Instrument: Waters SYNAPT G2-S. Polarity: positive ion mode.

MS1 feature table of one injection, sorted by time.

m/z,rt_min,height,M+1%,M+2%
175.626,15.68,4.8e2,-,-
158.996,15.70,4.9e2,-,-
291.136,15.70,5.9e2,-,-
688.156,15.78,6.3e2,-,-
688.147,15.87,6.6e2,-,-
447.252,15.98,1.0e3,-,-
229.050,15.99,6.1e2,-,-
688.153,16.00,8.2e2,-,-
205.162,16.01,4.5e2,-,-
98.976,16.10,1.5e3,-,-
158.997,16.11,5.5e2,-,-
229.050,16.12,6.4e2,-,-
205.163,16.13,7.9e2,-,-
491.276,16.14,7.1e2,35,-
688.154,16.15,6.3e2,-,-
175.626,16.15,5.1e2,-,-
158.996,16.21,4.7e2,-,-
491.277,16.23,1.0e3,28,-
446.267,16.31,7.7e2,-,-
158.997,16.33,5.5e2,-,-
147.011,16.35,4.8e2,-,-
205.162,16.37,6.7e2,-,-
291.137,16.39,7.5e2,-,-
229.050,16.45,6.0e2,-,-
446.269,16.54,4.8e2,-,-
147.010,16.56,4.6e2,-,-
491.277,16.57,9.7e2,-,-
446.270,16.70,4.7e2,-,-
140.002,16.75,5.1e2,-,-
345.281,16.76,5.1e2,-,-
447.251,16.81,7.6e2,-,-
446.263,16.82,5.0e2,-,-
205.161,16.82,4.6e2,-,-
229.052,16.89,4.6e2,-,-
448.252,16.93,4.8e2,-,-
158.996,17.01,5.1e2,-,-
140.002,17.03,4.8e2,-,-
229.050,17.03,6.4e2,-,-
205.163,17.08,4.7e2,-,-
147.010,17.11,5.1e2,-,-
